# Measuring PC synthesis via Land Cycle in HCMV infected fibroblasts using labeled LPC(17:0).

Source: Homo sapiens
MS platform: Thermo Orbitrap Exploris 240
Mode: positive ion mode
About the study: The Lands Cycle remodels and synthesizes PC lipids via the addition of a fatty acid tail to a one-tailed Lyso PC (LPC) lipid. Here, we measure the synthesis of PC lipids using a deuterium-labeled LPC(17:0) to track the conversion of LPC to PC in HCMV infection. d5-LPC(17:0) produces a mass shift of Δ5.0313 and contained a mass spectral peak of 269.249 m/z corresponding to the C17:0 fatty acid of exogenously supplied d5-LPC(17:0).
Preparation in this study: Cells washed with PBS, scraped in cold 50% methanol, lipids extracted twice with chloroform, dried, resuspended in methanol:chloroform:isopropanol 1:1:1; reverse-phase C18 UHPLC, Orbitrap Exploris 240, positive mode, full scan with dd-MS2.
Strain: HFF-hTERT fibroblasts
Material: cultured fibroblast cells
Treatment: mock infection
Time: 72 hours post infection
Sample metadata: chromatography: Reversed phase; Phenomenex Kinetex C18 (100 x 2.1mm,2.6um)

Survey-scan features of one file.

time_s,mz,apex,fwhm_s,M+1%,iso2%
745,890.7609,1.4e5,4,-,-
745,1036.9252,1.3e5,8,50,-
745,472.2174,6.0e4,12,-,-
745,443.1846,5.7e4,14,-,-
745,532.4478,5.2e4,8,-,-
746,937.7428,1.3e5,7,60,-
746,954.7331,8.2e4,6,-,-
746,851.7447,8.1e4,9,-,-
746,764.7270,7.7e4,3,-,-
746,573.4400,7.4e4,30,-,-
746,760.5843,6.1e4,13,-,-
747,694.6491,5.3e5,6,66,-
747,699.6045,5.2e5,5,56,17
747,778.7426,3.8e5,6,71,-
747,952.8316,2.7e5,9,76,-
747,846.7897,1.5e5,9,-,-
747,1317.1155,1.3e5,21,-,-
747,1023.9134,7.9e4,6,-,-
747,957.7868,5.9e4,7,-,-
747,665.3082,5.7e4,20,-,-
747,1402.2118,5.5e4,11,-,-
747,1003.9411,1.6e5,14,-,-
747,931.8864,7.2e4,14,-,-
748,656.6337,1.7e5,4,-,-
748,740.7276,1.6e5,6,-,-
748,741.7308,1.5e5,5,-,-
748,1052.8629,1.0e5,10,-,-
748,945.7871,7.6e4,9,87,-
748,677.5624,5.4e4,3,-,-
749,940.8317,3.6e5,11,78,-
749,1024.9254,1.8e5,9,70,43
749,908.8046,8.5e4,6,75,-
749,415.2115,7.4e4,40,-,-
749,489.4153,6.3e4,53,-,-
749,420.2188,5.1e4,71,-,-
750,916.7763,1.2e5,6,-,-
750,1797.4830,8.9e4,3,-,-
750,1795.4845,6.7e4,3,-,-
750,907.2581,6.6e4,14,-,-
750,822.7538,5.0e4,12,-,-
751,911.7448,4.1e5,7,64,-
751,1318.1188,9.2e4,21,-,-
751,963.7586,9.1e4,4,63,-
751,904.8672,7.9e4,8,-,-
751,277.1797,6.0e4,213,-,-
751,906.2579,5.5e4,16,-,-
752,834.7899,3.7e5,10,59,-
752,918.8832,2.9e5,7,64,-
752,941.9256,2.7e5,5,71,30
752,839.7448,2.0e5,9,48,-
752,968.7690,1.3e5,15,63,33
752,1053.8664,7.0e4,20,-,-
752,770.6793,6.9e4,6,58,-
752,420.3448,6.8e4,19,-,-
752,973.7242,6.4e4,19,-,-
752,796.7744,6.1e4,3,-,-
752,857.8314,5.6e5,5,60,16
752,766.7429,1.3e5,5,54,-
752,950.7646,5.9e4,11,-,-
752,681.4832,5.3e4,49,-,-
753,1012.9254,4.8e5,12,76,-
753,894.8470,4.7e5,5,-,-
753,873.7295,2.9e5,5,63,-
753,687.6044,2.2e5,8,59,-
753,908.8646,1.8e5,5,-,-
753,682.6489,1.2e5,7,47,-
753,565.5188,8.9e4,5,-,-
753,295.1902,5.0e4,19,-,-
754,467.2211,8.7e4,201,-,-
755,933.7865,2.3e5,11,82,31
755,1006.9599,1.0e5,7,-,-
755,1017.9568,8.3e4,11,88,-
755,967.8504,7.7e4,15,-,-
755,979.8507,7.3e4,21,-,-
756,720.6648,4.5e5,5,48,15
756,804.7582,3.0e5,5,60,19
756,725.6201,3.0e5,4,53,-
756,860.8052,1.9e5,10,61,-
756,865.7608,8.2e4,12,-,-
756,429.2401,5.0e4,5,-,-
756,921.7866,3.6e5,8,65,27
756,822.7901,2.5e5,8,63,-
756,906.8829,2.1e5,7,59,-
757,888.8022,5.2e5,5,65,-
757,953.9256,2.5e5,5,-,-
757,925.8937,1.6e5,5,72,-
757,1005.9567,1.5e5,8,-,-
757,827.7453,1.2e5,7,82,-
757,904.7763,1.2e5,5,46,-
757,951.7586,1.0e5,6,78,-
758,899.7450,5.4e5,6,69,17
758,944.8989,1.2e5,10,78,-
758,966.8474,9.5e4,12,-,-
758,968.7485,7.8e4,5,-,-
758,938.7644,5.5e4,7,-,-
759,279.0932,7.6e4,41,-,-
760,762.2165,5.6e4,6,-,-
761,954.8472,3.0e5,10,65,-
761,1038.9413,1.3e5,11,61,31
761,1319.1270,1.0e5,21,68,-
761,959.8025,7.0e4,8,75,-
761,910.8662,3.6e5,7,35,-
761,441.2976,7.0e4,236,-,-
761,700.2519,6.9e4,28,-,-
761,855.7671,6.7e4,7,-,-
761,601.4861,5.7e4,70,-,-
762,946.8787,4.4e5,9,72,-
762,993.9567,3.3e5,7,73,28
762,914.8174,2.0e5,7,-,-
762,746.6805,9.9e4,5,-,-
762,878.7276,5.2e4,109,-,-
762,605.5503,5.1e4,15,-,-
762,872.8054,5.1e4,14,-,-
763,369.3515,6.0e5,7,-,-
763,754.7428,2.8e5,5,74,-
763,925.7606,2.7e5,7,70,22
763,670.6492,2.1e5,4,45,-
763,691.5785,7.0e4,3,-,-
764,853.7606,2.8e5,9,50,-
764,810.7899,9.2e4,5,74,-
764,894.8829,8.0e4,4,79,-
764,977.7745,5.6e4,5,-,-
764,815.7453,5.4e4,4,-,-
764,831.7779,5.4e4,6,-,-
765,848.8053,6.1e5,9,58,21
765,871.8472,4.7e5,5,60,18
765,932.8987,4.2e5,9,64,24
765,955.9411,3.1e5,5,70,25
765,887.7449,2.0e5,5,60,-
765,890.8522,6.4e4,7,-,-
765,908.8625,3.6e5,5,-,-
765,370.3549,1.6e5,9,-,-
765,579.5343,1.3e5,5,-,-
765,922.8793,1.2e5,4,-,-
765,919.8866,6.6e4,8,-,-
765,895.7561,6.1e4,46,-,-
766,1026.9413,1.6e5,9,83,37
766,766.7423,8.1e4,4,-,-
766,948.8058,5.4e4,8,-,-
767,1014.9411,6.1e5,9,82,32
767,701.6201,6.1e5,5,53,16
767,696.6647,4.9e5,5,52,-
767,780.7584,3.8e5,5,68,19
767,942.8473,3.6e5,12,69,-
767,874.8207,1.4e5,10,71,-
767,563.5395,8.7e4,11,-,-
767,717.5942,8.3e4,3,-,-
767,951.7762,8.3e4,7,68,-
767,564.5427,6.0e4,5,-,-
768,935.8023,2.8e5,8,68,25
769,841.7606,3.4e5,7,58,17
769,947.8025,7.6e4,12,-,-
769,857.7344,7.1e4,6,-,-
769,1019.9724,6.7e4,8,64,-
770,897.8626,4.8e5,6,62,23
770,981.9568,3.5e5,5,74,26
770,906.8831,1.3e5,7,70,-
770,879.7765,6.6e4,12,-,-
770,910.8204,5.8e4,3,-,-
770,939.9073,5.2e4,7,-,-
770,897.7869,5.7e5,5,-,-
770,913.7602,1.2e5,5,81,-
770,886.8211,6.2e4,12,81,-
770,1052.9571,5.3e4,6,-,-
770,1350.1021,4.9e4,18,-,-
771,958.9138,8.9e4,11,92,-
771,462.2657,4.9e4,117,-,-
772,1346.1502,1.8e5,20,-,-
772,1007.9725,1.3e5,7,68,-
772,878.8518,7.0e4,7,74,-
773,923.8793,2.4e5,9,49,20
773,968.8631,1.1e5,15,-,-
773,981.2765,6.3e4,3,-,-
774,722.6803,1.2e5,6,59,-
774,727.6360,9.6e4,7,61,-
775,806.7741,1.1e5,5,69,-
775,1002.9411,5.2e5,7,73,31
775,862.8209,4.5e5,9,62,19
775,923.8022,2.0e5,7,69,23
775,1345.1468,1.7e5,18,-,-
776,946.9148,3.8e5,9,74,22
776,908.8990,3.0e5,4,61,19
776,824.8057,2.9e5,4,61,15
776,867.7763,2.4e5,9,60,22
776,1040.9567,2.0e5,7,68,31
776,829.7611,1.8e5,5,54,-
776,551.5399,7.0e4,11,-,-
776,912.8365,6.9e4,7,53,-
776,904.8671,5.5e4,6,56,-
777,885.7869,4.8e5,5,63,18
777,956.8630,4.4e5,12,69,-
777,922.8786,1.8e5,5,-,-
777,885.8628,1.1e5,4,50,-
777,961.8181,9.2e4,8,70,-
777,901.7616,8.5e4,4,67,-
777,969.9571,8.3e4,5,73,-
778,950.9108,2.6e5,6,-,-
778,900.8360,1.0e5,7,-,-
778,1429.2398,7.4e4,16,90,-
778,984.9292,7.2e4,6,-,-
779,1349.1689,5.2e4,18,-,-
779,1347.1593,1.7e5,17,-,-
779,1028.9570,1.5e5,8,81,32
779,949.8185,6.3e4,10,82,-
780,944.8631,2.7e5,10,88,-
780,901.8401,7.3e4,7,-,-
780,889.8390,5.6e4,12,-,-
781,855.7762,4.2e5,7,62,18
781,948.8951,1.5e5,7,-,-
781,911.8783,1.3e5,6,67,-
781,995.9726,9.3e4,4,74,-
781,577.5554,7.0e4,8,-,-
781,1431.2522,6.4e4,19,76,-
781,871.7518,6.3e4,9,-,-
782,911.8025,3.8e5,7,64,19
782,920.8990,1.5e5,7,-,-
782,949.8970,1.5e5,7,-,-
782,1348.1653,1.2e5,12,-,-
782,892.8675,8.0e4,7,75,-
782,972.9300,5.5e4,17,85,-
783,748.6958,2.5e5,5,68,-
783,833.7934,1.8e5,5,28,-
783,832.7897,1.5e5,5,-,-
783,753.6512,1.5e5,5,69,-
783,927.7762,8.2e4,6,63,-
784,888.8363,8.8e4,12,-,-
784,1018.2865,7.6e4,3,114,-
784,626.2331,4.9e4,67,-,-
785,938.8980,5.5e4,9,-,-
786,960.9300,1.5e5,9,84,45
787,1016.9568,5.0e5,7,77,30
787,876.8366,2.1e5,8,68,21
787,937.8180,2.0e5,6,61,23
787,881.7921,1.0e5,8,77,-
788,970.8788,1.3e5,12,-,-
789,838.8211,5.3e5,5,53,18
789,922.9147,5.2e5,5,65,21
789,843.7763,2.8e5,5,61,-
789,908.8992,8.9e4,5,78,-
789,565.5555,8.7e4,8,-,-
789,551.5397,8.2e4,3,-,-
789,880.8675,5.3e4,4,-,-
789,532.3632,5.1e4,22,-,-
789,1054.9726,5.0e4,11,88,-
789,894.8473,2.7e5,6,66,20
789,978.9415,1.4e5,6,83,-
789,429.0886,5.1e4,26,-,-
790,747.7584,1.2e5,4,56,-
790,774.7112,8.6e4,6,-,-
790,769.7399,8.1e4,4,53,-
790,858.8051,5.8e4,5,56,-
790,998.9459,5.0e4,5,95,-
791,848.8782,1.6e5,4,60,-
791,1457.2714,7.0e4,24,127,-
791,914.8519,6.9e4,7,67,-
791,703.6360,5.4e4,3,-,-
792,994.8572,5.0e4,4,91,-
792,447.1561,4.9e4,117,-,-
793,958.8789,4.5e5,9,67,-
793,864.8367,3.7e5,7,70,21
793,1042.9726,2.1e5,7,71,26
793,963.8343,7.9e4,8,95,-
793,948.9306,3.0e5,6,83,30
793,869.7920,1.7e5,7,78,25
793,925.8185,5.6e4,6,-,-
793,906.8831,5.4e4,4,-,-
794,920.8627,2.4e5,7,59,-
794,729.6514,2.4e5,5,53,-
794,369.3515,1.3e5,7,31,-
794,1004.9565,1.3e5,7,74,32
795,724.6961,1.5e5,5,57,-
795,1374.1816,1.5e5,21,-,-
795,808.7897,1.3e5,6,81,-
795,1055.2959,7.9e4,5,104,-
796,1378.1329,5.4e4,25,112,-
798,903.8552,5.8e4,5,-,-
798,946.8788,2.1e5,9,87,-
798,1373.1782,1.5e5,24,-,-
798,1030.9724,1.4e5,7,70,33
798,890.8520,1.3e5,7,51,-
798,974.9463,9.3e4,7,76,-
798,986.9447,7.6e4,9,57,-
798,902.8518,6.0e4,11,-,-
798,951.8341,5.8e4,7,78,-
798,1380.1456,4.9e4,21,67,-
799,895.8076,6.6e4,6,47,-
800,950.9099,1.1e5,6,76,37
800,835.8092,8.1e4,5,-,-
801,936.9302,3.3e5,4,64,23
801,852.8367,2.6e5,5,60,19
801,913.8179,2.5e5,5,67,20
801,978.9416,1.6e5,4,63,24
801,857.7919,1.6e5,5,60,-
801,1375.1905,1.4e5,19,80,40
801,755.6672,8.5e4,5,55,-
801,922.9141,7.1e4,5,49,-
801,834.8055,7.0e4,5,-,-
801,1057.9921,6.9e4,7,-,-
801,1068.9888,6.6e4,6,107,-
801,929.7914,6.5e4,3,-,-
801,1459.2829,6.2e4,21,84,-
801,565.5556,5.4e4,3,-,-
802,972.8943,1.6e5,12,-,-
802,750.7114,1.0e5,5,62,-
804,209.1172,5.5e5,150,-,-
804,973.8981,1.2e5,11,-,-
804,1092.3057,9.7e4,4,78,-
804,916.8676,5.4e4,11,-,-
804,1056.9885,5.3e4,9,-,-
805,878.8521,1.3e5,7,62,-
806,934.8784,2.6e5,7,69,-
806,1018.9726,1.3e5,6,90,27
806,962.9459,1.2e5,6,73,-
806,883.8075,7.4e4,6,67,-
806,976.9248,5.0e4,7,70,-
808,776.7271,2.2e5,5,45,-
808,781.6824,1.1e5,4,68,-
809,860.8205,1.6e5,5,69,-
809,965.8500,8.3e4,9,82,-
810,960.8945,5.0e5,9,62,-
810,1044.9882,2.1e5,7,71,35
810,904.8677,6.8e4,7,75,-
810,988.9613,6.3e4,6,61,-
812,950.9462,9.5e4,4,67,-
812,922.8781,6.3e4,12,67,-
813,866.8521,9.2e4,4,64,-
813,1128.8146,8.2e4,4,105,-
815,876.9093,2.2e5,5,77,-
815,775.7892,1.8e5,5,51,-
815,1401.2093,1.5e5,21,-,-
815,792.8161,1.1e5,4,53,-
815,797.7712,1.0e5,5,68,-
815,862.8937,6.1e4,3,-,-
816,948.8946,9.4e4,10,-,-
816,1071.0043,8.0e4,8,78,-
817,1402.2127,1.4e5,21,92,66
817,1006.9514,7.8e4,4,92,-
817,1485.3030,7.4e4,14,96,75
817,892.8678,7.0e4,7,72,-
818,922.8570,1.1e5,5,83,-
818,976.9618,6.1e4,7,80,-
820,975.9135,8.1e4,8,47,-
820,1059.0040,5.0e4,5,75,-
821,757.6825,4.1e5,5,62,21
821,752.7271,4.1e5,5,54,15
821,836.8206,3.7e5,5,77,21
821,948.8730,1.3e5,5,65,-
821,1408.1765,5.1e4,18,-,-
821,369.3515,2.8e5,5,24,-
821,822.8052,6.7e4,4,68,-
821,773.6564,6.2e4,3,-,-
822,974.9100,1.0e5,9,-,-
822,1032.9669,5.8e4,5,74,-
823,1166.3233,7.9e4,4,102,-
823,918.8833,5.6e4,7,67,-
825,936.8941,8.1e4,10,65,-
825,1000.9253,5.4e4,7,51,-
826,778.7429,1.1e5,6,59,-
826,862.8362,8.1e4,6,-,-
826,783.6982,7.8e4,5,48,-
828,962.9105,1.8e5,7,70,28
829,1047.0037,9.6e4,5,50,-
829,906.8833,5.0e4,7,64,-
832,988.9262,2.0e5,9,69,21
832,1073.0199,1.1e5,7,68,-
832,1203.3336,7.3e4,4,95,-
834,1430.2437,9.6e4,21,83,-
835,1014.9412,5.5e4,10,80,-
837,1429.2402,9.1e4,22,-,-
837,355.0699,5.2e4,35,-,-
838,825.8023,2.8e5,4,47,19
838,890.9247,8.4e4,4,71,-
838,1432.2581,6.4e4,18,54,-
839,904.9404,4.0e5,5,68,22
839,803.8204,2.8e5,5,60,23
839,820.8471,2.4e5,4,54,-
839,862.8935,6.7e4,3,-,-
839,920.8990,5.1e4,5,-,-
841,1239.8445,6.3e4,3,94,-
843,1002.9412,5.1e4,7,64,-
844,759.6981,8.4e4,6,51,-
844,838.8365,7.7e4,3,-,-
844,839.8396,7.0e4,3,-,-
846,780.7584,2.6e5,4,45,16
846,864.8519,2.3e5,4,71,24
846,785.7135,2.1e5,5,71,-
846,369.3515,1.7e5,6,24,-
848,1277.3534,7.1e4,4,96,-
851,1457.2715,6.6e4,21,125,88
851,990.9414,5.5e4,9,94,-
855,660.6137,7.9e4,113,-,-
855,1314.3627,5.0e4,6,160,-
860,831.8517,2.3e5,4,55,-
860,848.8780,1.9e5,5,52,18
861,932.9716,3.3e5,5,68,21
861,853.8331,1.5e5,5,71,-
861,918.9562,6.4e4,6,66,-
863,1350.8725,5.1e4,3,152,-
868,1281.0521,1.3e5,4,98,51
869,1388.3815,6.3e4,3,110,-
